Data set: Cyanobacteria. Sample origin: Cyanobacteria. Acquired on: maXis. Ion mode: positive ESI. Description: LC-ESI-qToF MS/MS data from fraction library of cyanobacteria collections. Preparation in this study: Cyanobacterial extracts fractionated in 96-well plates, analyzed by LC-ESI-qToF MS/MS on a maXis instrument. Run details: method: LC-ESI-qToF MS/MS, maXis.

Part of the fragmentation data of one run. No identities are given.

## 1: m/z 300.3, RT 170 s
121.1 = 6%
144.0 = 8%
163.0 = 6%
165.1 = 6%
181.0 = 10%
198.1 = 6%
204.9 = 6%
209.2 = 7%
212.9 = 8%
220.9 = 7%
229.1 = 6%
235.2 = 6%
241.0 = 7%
258.0 = 12%
264.2 = 6%
283.2 = 6%
298.2 = 7%
300.3 = 100%

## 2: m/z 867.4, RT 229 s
154.7 = 9%
336.9 = 7%
424.1 = 7%
429.0 = 8%
453.2 = 100%
454.2 = 34%
455.2 = 21%
561.8 = 8%
596.9 = 7%
669.7 = 7%
670.8 = 8%
671.2 = 7%
682.8 = 8%
747.8 = 8%
787.0 = 8%
789.9 = 8%
804.2 = 9%
819.8 = 7%

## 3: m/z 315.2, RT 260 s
82.5 = 4%
105.0 = 12%
106.5 = 5%
149.1 = 100%
150.1 = 24%
151.1 = 5%
167.0 = 5%
222.0 = 5%
235.0 = 5%
237.9 = 5%
240.3 = 5%
242.0 = 5%
260.3 = 5%
265.0 = 6%
287.0 = 4%
312.8 = 5%
313.2 = 9%
315.2 = 17%

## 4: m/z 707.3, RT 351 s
155.2 = 10%
227.0 = 15%
244.1 = 10%
259.1 = 9%
289.0 = 11%
308.1 = 11%
309.2 = 10%
313.1 = 10%
313.3 = 11%
346.1 = 10%
365.1 = 100%
366.1 = 42%
387.2 = 9%
418.9 = 11%
466.9 = 10%
569.1 = 10%
579.4 = 10%
658.9 = 9%

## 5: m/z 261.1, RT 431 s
111.6 = 6%
139.0 = 8%
163.0 = 6%
184.0 = 6%
184.1 = 7%
198.1 = 6%
209.1 = 6%
219.1 = 7%
229.1 = 8%
241.1 = 6%
259.1 = 8%
259.3 = 19%
261.0 = 7%
261.1 = 100%
261.2 = 5%

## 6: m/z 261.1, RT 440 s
138.0 = 8%
140.9 = 8%
153.0 = 10%
155.0 = 7%
163.0 = 8%
164.9 = 8%
166.0 = 9%
179.0 = 7%
187.0 = 8%
188.2 = 9%
217.7 = 7%
233.2 = 8%
237.0 = 10%
259.2 = 11%
259.3 = 5%
261.1 = 100%

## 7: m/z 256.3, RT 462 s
46.2 = 7%
51.3 = 8%
54.7 = 12%
90.0 = 6%
100.0 = 9%
123.1 = 10%
138.8 = 8%
175.0 = 7%
180.2 = 6%
187.1 = 11%
189.2 = 7%
197.0 = 7%
199.0 = 8%
203.6 = 10%
214.9 = 8%
243.2 = 8%
254.1 = 9%
256.3 = 100%

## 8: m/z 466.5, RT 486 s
66.1 = 6%
159.0 = 5%
183.0 = 6%
194.1 = 6%
227.0 = 5%
235.1 = 5%
262.9 = 6%
279.8 = 6%
288.9 = 5%
289.2 = 4%
305.2 = 7%
367.3 = 7%
433.4 = 5%
463.3 = 16%
464.3 = 5%
464.8 = 5%
466.5 = 100%
466.6 = 6%

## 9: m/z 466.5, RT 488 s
123.0 = 9%
124.3 = 8%
125.0 = 7%
242.9 = 7%
262.9 = 9%
280.9 = 11%
285.9 = 7%
308.9 = 9%
345.2 = 7%
353.3 = 8%
360.2 = 9%
375.8 = 9%
407.1 = 8%
419.8 = 10%
463.3 = 11%
463.8 = 8%
465.0 = 7%
466.5 = 100%

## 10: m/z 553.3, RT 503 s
159.0 = 5%
210.1 = 6%
285.0 = 5%
288.9 = 6%
296.3 = 5%
338.9 = 6%
347.8 = 5%
351.1 = 5%
416.9 = 10%
446.8 = 6%
489.3 = 6%
550.6 = 6%
550.7 = 6%
551.4 = 7%
551.6 = 5%
553.3 = 100%
553.4 = 5%
553.4 = 6%

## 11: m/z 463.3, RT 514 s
119.1 = 67%
153.0 = 71%
185.9 = 74%
186.1 = 90%
192.5 = 100%
293.6 = 69%
397.2 = 72%
404.1 = 88%
461.2 = 52%
463.2 = 62%
463.3 = 52%

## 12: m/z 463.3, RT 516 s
80.2 = 85%
181.0 = 70%
243.9 = 65%
292.0 = 85%
292.9 = 81%
316.9 = 69%
327.2 = 69%
327.9 = 83%
350.9 = 83%
381.1 = 67%
405.7 = 78%
420.0 = 70%
457.4 = 72%
460.3 = 80%
460.3 = 85%
461.1 = 74%
461.3 = 80%
463.3 = 100%

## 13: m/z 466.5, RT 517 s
115.1 = 6%
179.2 = 5%
216.9 = 5%
217.2 = 5%
227.0 = 6%
242.3 = 5%
244.9 = 5%
316.9 = 5%
368.2 = 6%
384.9 = 5%
401.8 = 5%
463.3 = 5%
464.8 = 6%
464.9 = 5%
466.3 = 17%
466.4 = 5%
466.5 = 5%
466.5 = 100%

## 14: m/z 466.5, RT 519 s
128.1 = 5%
130.0 = 6%
153.1 = 6%
227.0 = 5%
242.3 = 6%
319.8 = 5%
351.0 = 5%
354.9 = 8%
379.1 = 6%
383.1 = 5%
388.9 = 4%
427.4 = 5%
463.3 = 7%
466.3 = 12%
466.4 = 5%
466.5 = 100%
466.6 = 5%
466.8 = 11%

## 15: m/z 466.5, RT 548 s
173.0 = 3%
174.2 = 2%
192.5 = 2%
214.3 = 2%
227.0 = 3%
229.1 = 2%
241.0 = 2%
317.1 = 3%
333.1 = 2%
384.9 = 3%
426.2 = 2%
460.5 = 3%
463.3 = 3%
463.8 = 4%
464.3 = 2%
464.4 = 2%
466.4 = 2%
466.5 = 100%

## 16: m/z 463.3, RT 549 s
108.0 = 31%
159.0 = 28%
205.1 = 36%
227.9 = 38%
242.3 = 61%
256.9 = 34%
323.7 = 32%
327.9 = 27%
393.2 = 28%
419.3 = 26%
421.8 = 32%
426.5 = 27%
463.2 = 47%
463.3 = 100%
463.3 = 82%

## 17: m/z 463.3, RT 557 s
133.1 = 19%
171.1 = 25%
243.9 = 18%
255.0 = 20%
261.1 = 21%
263.1 = 19%
354.6 = 26%
362.9 = 24%
385.2 = 18%
393.6 = 23%
394.2 = 19%
425.8 = 30%
460.3 = 18%
461.1 = 19%
461.3 = 21%
461.8 = 29%
463.3 = 100%
463.4 = 28%

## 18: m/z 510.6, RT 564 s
185.1 = 11%
208.1 = 10%
227.0 = 10%
254.3 = 9%
255.3 = 8%
267.0 = 10%
282.3 = 10%
306.9 = 15%
410.8 = 9%
425.2 = 9%
465.6 = 11%
472.6 = 8%
507.3 = 11%
507.8 = 10%
508.3 = 10%
508.6 = 18%
510.3 = 9%
510.6 = 100%

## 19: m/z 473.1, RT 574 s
102.1 = 9%
128.1 = 8%
129.1 = 9%
172.1 = 35%
173.1 = 22%
201.0 = 8%
221.1 = 10%
235.1 = 8%
247.6 = 8%
268.0 = 11%
270.0 = 8%
286.0 = 8%
441.3 = 8%
459.3 = 8%
471.1 = 100%
471.2 = 16%
471.3 = 11%
473.1 = 69%

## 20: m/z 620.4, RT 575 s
174.1 = 23%
227.0 = 18%
231.1 = 10%
257.1 = 10%
337.9 = 12%
352.9 = 10%
378.3 = 11%
416.9 = 15%
441.3 = 12%
451.2 = 11%
467.6 = 11%
483.3 = 12%
494.3 = 11%
520.4 = 11%
581.5 = 10%
609.4 = 10%
617.4 = 17%
620.4 = 100%

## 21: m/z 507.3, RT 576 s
218.8 = 36%
226.9 = 33%
249.2 = 45%
254.3 = 31%
259.1 = 35%
282.3 = 64%
295.2 = 34%
299.1 = 36%
306.9 = 32%
399.3 = 32%
437.2 = 53%
460.8 = 36%
465.3 = 35%
468.3 = 42%
505.3 = 36%
507.2 = 35%
507.3 = 100%
507.4 = 36%

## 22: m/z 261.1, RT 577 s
124.9 = 5%
156.1 = 6%
185.0 = 6%
188.0 = 6%
209.2 = 6%
219.1 = 4%
219.9 = 5%
225.1 = 5%
228.9 = 6%
259.1 = 6%
259.1 = 4%
259.1 = 5%
259.3 = 5%
261.1 = 9%
261.1 = 100%

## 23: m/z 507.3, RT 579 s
165.1 = 36%
226.9 = 22%
254.3 = 32%
286.3 = 22%
288.9 = 42%
315.2 = 34%
337.1 = 34%
343.1 = 24%
377.7 = 27%
399.3 = 22%
438.4 = 25%
441.3 = 37%
466.3 = 24%
492.6 = 28%
505.2 = 24%
505.3 = 27%
505.3 = 25%
507.3 = 100%

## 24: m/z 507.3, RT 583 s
159.0 = 31%
164.1 = 45%
238.9 = 30%
243.1 = 32%
254.3 = 94%
255.3 = 32%
259.3 = 33%
270.3 = 32%
274.3 = 30%
282.3 = 99%
287.1 = 31%
346.8 = 36%
373.9 = 30%
437.2 = 30%
439.0 = 38%
439.1 = 31%
492.6 = 100%
507.3 = 58%

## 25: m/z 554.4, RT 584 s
142.9 = 8%
155.2 = 8%
164.9 = 10%
166.9 = 8%
266.0 = 8%
282.9 = 9%
417.9 = 8%
482.9 = 7%
492.5 = 13%
518.3 = 7%
535.3 = 8%
537.0 = 9%
543.9 = 8%
551.4 = 10%
551.7 = 8%
552.4 = 22%
554.4 = 100%
554.5 = 17%

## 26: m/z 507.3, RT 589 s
142.9 = 30%
185.9 = 34%
188.6 = 31%
254.3 = 36%
262.0 = 28%
282.3 = 49%
282.3 = 38%
306.9 = 32%
394.5 = 49%
397.2 = 31%
421.2 = 29%
444.7 = 37%
467.2 = 35%
493.6 = 32%
499.4 = 29%
504.0 = 32%
505.2 = 29%
507.3 = 100%

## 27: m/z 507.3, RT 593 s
108.0 = 35%
142.9 = 47%
166.1 = 37%
227.0 = 37%
254.3 = 52%
256.3 = 35%
258.3 = 50%
282.3 = 33%
299.0 = 35%
371.2 = 33%
421.3 = 48%
437.2 = 52%
439.2 = 46%
441.2 = 40%
492.5 = 44%
499.4 = 57%
504.3 = 37%
507.3 = 100%

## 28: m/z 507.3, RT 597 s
169.1 = 44%
213.1 = 26%
257.1 = 31%
258.3 = 35%
263.0 = 24%
268.3 = 26%
282.3 = 37%
302.6 = 35%
313.3 = 28%
318.8 = 37%
371.2 = 29%
435.2 = 29%
437.2 = 25%
446.8 = 25%
486.8 = 28%
490.8 = 26%
492.5 = 26%
507.3 = 100%

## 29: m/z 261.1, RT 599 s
120.0 = 8%
158.0 = 6%
161.1 = 7%
167.3 = 7%
177.1 = 8%
203.1 = 7%
207.4 = 10%
220.1 = 8%
228.0 = 8%
245.9 = 9%
258.3 = 6%
259.1 = 11%
259.1 = 13%
259.2 = 6%
259.3 = 6%
261.0 = 7%
261.1 = 100%
261.2 = 9%

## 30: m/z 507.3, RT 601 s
221.1 = 34%
228.2 = 30%
254.3 = 30%
255.3 = 51%
258.3 = 72%
282.3 = 100%
288.9 = 49%
313.9 = 52%
346.8 = 32%
356.9 = 33%
414.9 = 31%
417.2 = 31%
439.1 = 31%
451.8 = 35%
489.7 = 35%
492.5 = 42%
505.3 = 31%
507.3 = 53%

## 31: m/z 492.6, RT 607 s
113.1 = 58%
142.9 = 52%
184.9 = 48%
250.8 = 47%
270.3 = 66%
302.7 = 60%
320.8 = 49%
321.2 = 52%
373.9 = 48%
388.8 = 55%
413.3 = 90%
417.3 = 58%
418.9 = 60%
471.8 = 62%
473.3 = 100%
489.8 = 65%
492.3 = 60%
492.6 = 83%

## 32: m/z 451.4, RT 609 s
152.0 = 5%
159.0 = 5%
181.1 = 6%
256.3 = 6%
282.4 = 5%
320.9 = 6%
340.9 = 7%
387.2 = 7%
413.3 = 21%
436.3 = 6%
449.1 = 8%
449.2 = 8%
449.3 = 5%
449.3 = 13%
451.0 = 7%
451.2 = 5%
451.3 = 5%
451.4 = 100%

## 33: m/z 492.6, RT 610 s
249.8 = 30%
271.9 = 25%
288.9 = 28%
292.9 = 36%
310.3 = 28%
359.9 = 29%
397.3 = 27%
405.1 = 28%
418.3 = 25%
432.6 = 24%
453.8 = 25%
471.8 = 25%
473.3 = 26%
489.3 = 30%
489.8 = 26%
490.3 = 43%
490.5 = 25%
492.5 = 100%

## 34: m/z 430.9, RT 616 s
87.5 = 10%
159.0 = 25%
165.1 = 9%
181.1 = 12%
185.9 = 8%
192.4 = 9%
226.9 = 100%
227.9 = 11%
229.0 = 11%
238.1 = 12%
258.0 = 9%
311.3 = 19%
320.9 = 9%
415.2 = 16%
428.2 = 9%
429.2 = 13%
429.3 = 30%
431.1 = 9%

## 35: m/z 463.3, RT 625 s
48.6 = 22%
149.0 = 22%
155.2 = 36%
159.0 = 29%
190.9 = 20%
218.9 = 28%
227.0 = 95%
231.2 = 22%
326.9 = 22%
328.9 = 23%
360.2 = 20%
393.2 = 20%
424.8 = 31%
425.0 = 20%
461.1 = 21%
461.4 = 23%
463.2 = 30%
463.3 = 100%

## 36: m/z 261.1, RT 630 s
49.6 = 3%
184.0 = 3%
194.9 = 4%
208.1 = 4%
219.1 = 4%
256.4 = 3%
258.3 = 4%
259.1 = 4%
259.1 = 5%
259.3 = 2%
261.0 = 3%
261.1 = 100%
261.3 = 4%

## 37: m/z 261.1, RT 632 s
134.0 = 6%
173.1 = 6%
173.2 = 7%
191.0 = 4%
192.1 = 5%
259.0 = 5%
259.1 = 4%
259.2 = 5%
259.3 = 11%
260.7 = 4%
261.1 = 100%

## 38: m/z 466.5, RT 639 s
127.1 = 7%
130.0 = 8%
159.0 = 7%
184.9 = 13%
236.0 = 7%
242.5 = 9%
276.2 = 7%
327.9 = 6%
351.0 = 7%
393.1 = 7%
395.1 = 7%
423.8 = 10%
424.7 = 7%
463.3 = 15%
466.3 = 13%
466.4 = 11%
466.5 = 100%
466.8 = 9%

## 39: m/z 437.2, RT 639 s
184.9 = 13%
185.0 = 10%
185.9 = 12%
203.0 = 14%
232.9 = 10%
242.3 = 10%
251.0 = 10%
252.9 = 11%
277.2 = 11%
278.9 = 12%
320.9 = 16%
322.9 = 12%
373.0 = 14%
434.3 = 11%
435.3 = 11%
437.1 = 13%
437.2 = 100%
437.3 = 14%

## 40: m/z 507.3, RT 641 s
121.9 = 24%
175.0 = 21%
216.9 = 22%
226.9 = 34%
246.1 = 26%
254.3 = 43%
256.7 = 21%
258.3 = 27%
282.3 = 82%
311.2 = 29%
441.3 = 100%
442.3 = 36%
461.2 = 21%
487.4 = 22%
492.5 = 48%
493.5 = 28%
507.2 = 38%
507.3 = 87%

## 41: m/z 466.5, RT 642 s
149.0 = 7%
199.1 = 6%
207.1 = 7%
227.0 = 8%
266.0 = 7%
291.3 = 5%
329.2 = 6%
353.8 = 7%
362.9 = 7%
422.2 = 6%
427.0 = 6%
430.9 = 6%
435.4 = 6%
463.3 = 6%
464.3 = 6%
466.5 = 100%
466.6 = 9%
466.8 = 9%

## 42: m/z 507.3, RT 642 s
165.2 = 23%
179.9 = 23%
254.3 = 68%
256.3 = 24%
282.3 = 39%
286.3 = 30%
380.4 = 24%
437.2 = 46%
441.3 = 57%
442.3 = 38%
443.3 = 28%
475.9 = 24%
492.6 = 33%
493.6 = 25%
504.5 = 24%
505.3 = 25%
505.8 = 26%
507.3 = 100%

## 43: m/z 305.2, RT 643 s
135.0 = 10%
136.0 = 9%
143.0 = 10%
155.8 = 7%
235.1 = 8%
236.2 = 8%
238.9 = 9%
247.1 = 10%
303.2 = 5%
305.2 = 100%
305.2 = 11%

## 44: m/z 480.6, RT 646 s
149.1 = 2%
153.4 = 2%
160.0 = 2%
186.1 = 2%
228.3 = 3%
254.2 = 2%
254.3 = 2%
258.3 = 2%
270.3 = 3%
315.2 = 3%
342.9 = 3%
411.2 = 3%
434.3 = 2%
441.3 = 26%
442.3 = 6%
475.6 = 2%
477.3 = 2%
480.6 = 100%

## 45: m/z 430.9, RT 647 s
91.0 = 8%
125.1 = 5%
130.6 = 6%
159.0 = 18%
227.0 = 100%
242.4 = 4%
294.9 = 4%
313.3 = 4%
320.9 = 5%
428.3 = 7%
429.2 = 7%
429.3 = 11%
430.9 = 4%
431.2 = 5%
431.3 = 7%

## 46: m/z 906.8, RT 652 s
124.6 = 10%
199.0 = 11%
226.9 = 100%
229.0 = 13%
252.9 = 10%
271.0 = 9%
283.3 = 10%
284.3 = 11%
335.0 = 9%
362.9 = 18%
430.9 = 30%
494.6 = 10%
634.9 = 17%
659.3 = 11%
702.9 = 24%
770.9 = 22%
838.8 = 12%
903.6 = 19%

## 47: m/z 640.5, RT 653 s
159.0 = 5%
227.0 = 6%
243.7 = 4%
284.3 = 5%
371.2 = 5%
430.9 = 6%
439.8 = 5%
507.1 = 8%
527.4 = 4%
540.3 = 4%
630.5 = 4%
638.4 = 5%
638.5 = 4%
638.6 = 7%
638.8 = 4%
640.3 = 4%
640.4 = 100%
640.8 = 4%

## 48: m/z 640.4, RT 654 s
185.6 = 6%
214.1 = 5%
233.2 = 6%
266.0 = 6%
297.6 = 6%
362.9 = 9%
406.2 = 5%
493.3 = 5%
529.9 = 5%
570.3 = 7%
630.0 = 6%
637.4 = 6%
638.0 = 10%
638.5 = 7%
640.1 = 7%
640.3 = 7%
640.4 = 100%
640.6 = 9%

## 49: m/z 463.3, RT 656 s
127.1 = 27%
140.7 = 37%
159.0 = 47%
161.0 = 27%
214.2 = 30%
227.0 = 45%
325.3 = 40%
345.2 = 34%
352.8 = 28%
394.2 = 33%
406.7 = 35%
432.2 = 27%
459.4 = 30%
460.9 = 32%
461.4 = 30%
463.2 = 40%
463.3 = 100%
463.4 = 29%

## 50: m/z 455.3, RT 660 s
137.4 = 4%
147.0 = 5%
175.0 = 5%
184.9 = 5%
227.0 = 5%
252.9 = 8%
316.2 = 5%
337.7 = 5%
345.7 = 5%
375.2 = 6%
389.1 = 5%
413.3 = 5%
418.2 = 5%
420.2 = 5%
439.3 = 5%
453.2 = 5%
453.5 = 7%
455.3 = 100%

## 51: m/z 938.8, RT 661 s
86.0 = 9%
159.0 = 9%
227.0 = 100%
336.9 = 10%
362.9 = 14%
430.9 = 18%
455.3 = 9%
483.8 = 9%
498.9 = 10%
505.2 = 13%
510.6 = 26%
522.6 = 11%
583.9 = 8%
634.9 = 13%
634.9 = 18%
830.3 = 9%
849.8 = 10%
935.1 = 9%

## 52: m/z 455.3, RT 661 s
113.4 = 4%
183.9 = 5%
185.9 = 4%
216.9 = 4%
252.9 = 6%
292.4 = 4%
295.9 = 4%
318.9 = 5%
320.9 = 9%
388.8 = 4%
438.3 = 5%
446.7 = 5%
452.8 = 5%
453.4 = 5%
453.4 = 4%
453.8 = 4%
455.0 = 4%
455.3 = 100%

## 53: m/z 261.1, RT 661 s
72.9 = 6%
116.4 = 4%
122.1 = 5%
136.1 = 6%
159.6 = 5%
179.0 = 5%
222.0 = 4%
227.5 = 5%
258.3 = 5%
259.0 = 4%
259.1 = 7%
259.3 = 6%
261.1 = 100%

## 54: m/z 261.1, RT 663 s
107.3 = 4%
135.1 = 4%
150.5 = 4%
172.4 = 3%
173.1 = 6%
184.2 = 4%
189.0 = 4%
191.0 = 4%
192.4 = 4%
222.7 = 5%
259.1 = 5%
259.1 = 4%
259.2 = 4%
259.2 = 4%
259.3 = 3%
261.1 = 100%

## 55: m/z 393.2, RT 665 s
58.4 = 6%
121.0 = 7%
140.0 = 5%
157.0 = 7%
159.0 = 17%
184.9 = 6%
254.9 = 6%
258.1 = 7%
349.2 = 7%
350.8 = 6%
352.8 = 7%
353.5 = 8%
373.3 = 6%
377.3 = 7%
390.2 = 6%
391.2 = 12%
393.2 = 100%
393.3 = 9%

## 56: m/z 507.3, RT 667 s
134.0 = 26%
155.1 = 21%
184.9 = 29%
188.1 = 19%
225.2 = 24%
226.9 = 21%
254.3 = 31%
256.3 = 24%
268.3 = 24%
282.3 = 50%
315.2 = 19%
437.2 = 21%
439.2 = 28%
450.5 = 35%
492.5 = 86%
493.6 = 29%
507.3 = 99%
507.3 = 100%

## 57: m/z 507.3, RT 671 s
146.0 = 30%
210.1 = 35%
242.3 = 29%
254.3 = 63%
258.3 = 35%
259.3 = 34%
267.3 = 30%
282.3 = 44%
283.3 = 40%
286.3 = 38%
385.0 = 35%
437.2 = 48%
438.2 = 30%
441.3 = 39%
492.5 = 65%
504.3 = 31%
505.8 = 35%
507.3 = 100%

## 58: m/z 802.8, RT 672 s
159.0 = 15%
226.9 = 11%
227.0 = 100%
261.1 = 10%
294.9 = 9%
296.2 = 11%
362.9 = 21%
383.2 = 10%
430.9 = 39%
458.8 = 10%
472.9 = 10%
498.9 = 28%
499.9 = 13%
567.9 = 10%
634.9 = 14%
641.1 = 10%
799.5 = 14%
802.8 = 12%

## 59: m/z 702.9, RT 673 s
157.0 = 9%
159.0 = 53%
227.0 = 86%
228.0 = 15%
304.2 = 12%
320.3 = 10%
362.9 = 22%
402.0 = 10%
430.9 = 100%
494.9 = 10%
498.9 = 15%
499.9 = 11%
566.9 = 15%
632.6 = 10%
669.5 = 24%
670.4 = 13%
699.4 = 10%
700.4 = 10%

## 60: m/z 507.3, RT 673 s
97.1 = 20%
130.0 = 19%
179.0 = 17%
242.3 = 18%
254.3 = 49%
258.3 = 49%
282.3 = 73%
286.3 = 28%
353.0 = 18%
371.2 = 19%
394.4 = 18%
437.2 = 32%
438.2 = 19%
441.3 = 34%
469.4 = 26%
492.5 = 55%
507.1 = 17%
507.3 = 100%

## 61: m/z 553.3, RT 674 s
82.5 = 8%
177.1 = 7%
266.0 = 13%
345.2 = 7%
352.9 = 7%
492.5 = 17%
493.5 = 8%
497.3 = 100%
498.3 = 47%
499.3 = 11%
508.5 = 7%
550.6 = 10%
550.6 = 22%
551.4 = 28%
551.5 = 11%
551.6 = 18%
553.4 = 16%
553.6 = 8%

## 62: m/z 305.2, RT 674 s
137.7 = 8%
155.1 = 8%
204.0 = 7%
221.1 = 7%
238.9 = 7%
248.0 = 12%
303.1 = 8%
303.2 = 9%
305.2 = 100%
305.3 = 7%

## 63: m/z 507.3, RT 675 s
108.0 = 22%
145.3 = 21%
159.0 = 23%
240.3 = 37%
254.3 = 86%
268.3 = 23%
282.3 = 76%
284.3 = 38%
286.3 = 32%
421.2 = 36%
437.2 = 38%
441.3 = 26%
469.3 = 40%
492.5 = 79%
493.6 = 35%
505.3 = 28%
507.3 = 100%
507.4 = 24%

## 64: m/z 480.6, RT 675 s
139.1 = 4%
157.0 = 4%
191.9 = 3%
257.3 = 4%
261.1 = 4%
272.2 = 3%
278.5 = 4%
342.2 = 3%
343.1 = 4%
353.2 = 4%
415.0 = 4%
439.2 = 4%
441.3 = 8%
446.8 = 5%
477.9 = 5%
478.2 = 4%
478.8 = 4%
480.5 = 100%

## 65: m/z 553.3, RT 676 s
108.9 = 9%
141.0 = 9%
158.9 = 11%
227.0 = 10%
278.3 = 9%
282.3 = 12%
283.3 = 8%
441.2 = 25%
492.5 = 18%
497.3 = 100%
498.3 = 35%
508.5 = 13%
550.6 = 21%
551.4 = 55%
551.5 = 17%
551.6 = 11%
551.8 = 25%
553.4 = 29%

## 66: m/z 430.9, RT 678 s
157.0 = 5%
159.0 = 26%
165.1 = 4%
227.0 = 100%
230.1 = 5%
233.2 = 4%
251.1 = 4%
320.8 = 4%
321.0 = 4%
362.9 = 10%
392.4 = 4%
398.2 = 5%
428.2 = 4%
428.7 = 4%
429.2 = 5%
429.3 = 4%
429.3 = 13%

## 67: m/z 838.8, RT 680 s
125.4 = 9%
159.0 = 22%
163.0 = 9%
201.0 = 10%
227.0 = 100%
362.9 = 25%
430.9 = 17%
494.6 = 13%
498.9 = 12%
500.9 = 9%
566.9 = 24%
634.9 = 11%
702.9 = 26%
703.9 = 12%
704.4 = 15%
835.6 = 11%
838.6 = 11%
838.8 = 11%

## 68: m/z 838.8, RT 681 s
159.0 = 9%
227.0 = 100%
266.0 = 10%
357.1 = 10%
362.9 = 22%
363.9 = 13%
368.8 = 9%
376.4 = 10%
430.9 = 31%
443.3 = 9%
498.9 = 12%
537.9 = 15%
566.9 = 29%
623.9 = 12%
634.9 = 17%
702.9 = 17%
741.9 = 9%
838.5 = 12%

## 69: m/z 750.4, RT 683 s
159.0 = 9%
227.0 = 11%
362.9 = 8%
421.8 = 6%
447.9 = 6%
494.6 = 6%
684.4 = 6%
695.4 = 6%
709.4 = 100%
710.4 = 47%
711.4 = 53%
712.4 = 29%
713.4 = 9%
714.4 = 5%
746.8 = 13%
747.6 = 6%
747.9 = 12%
750.5 = 6%

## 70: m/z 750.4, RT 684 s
159.0 = 6%
175.1 = 5%
226.9 = 4%
271.0 = 6%
395.3 = 4%
494.6 = 9%
683.4 = 6%
693.3 = 7%
709.4 = 100%
710.4 = 49%
711.4 = 55%
712.4 = 17%
713.4 = 8%
747.9 = 4%
750.4 = 6%
750.5 = 5%

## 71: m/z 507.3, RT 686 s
159.0 = 30%
238.3 = 35%
254.3 = 52%
282.3 = 100%
338.4 = 29%
340.0 = 30%
371.2 = 54%
374.3 = 30%
379.4 = 35%
416.2 = 31%
437.2 = 42%
441.3 = 48%
457.3 = 33%
492.6 = 37%
505.3 = 46%
507.3 = 96%
507.5 = 49%
507.5 = 43%

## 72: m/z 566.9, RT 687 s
158.8 = 9%
159.0 = 24%
227.0 = 100%
229.0 = 9%
294.9 = 26%
301.2 = 9%
330.2 = 9%
336.8 = 9%
362.9 = 49%
388.9 = 9%
430.9 = 49%
431.9 = 17%
498.9 = 11%
563.9 = 10%
564.6 = 15%
564.6 = 13%
565.4 = 12%
566.6 = 12%

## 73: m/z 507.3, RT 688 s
240.3 = 32%
254.3 = 58%
256.3 = 53%
257.3 = 45%
258.3 = 46%
268.3 = 32%
270.3 = 32%
271.1 = 32%
272.2 = 33%
282.3 = 72%
371.2 = 33%
437.2 = 49%
441.3 = 39%
492.6 = 64%
505.3 = 34%
505.5 = 33%
507.2 = 37%
507.3 = 100%

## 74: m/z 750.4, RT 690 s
693.3 = 7%
695.3 = 4%
709.4 = 100%
710.4 = 50%
711.4 = 51%
712.4 = 26%
750.4 = 4%
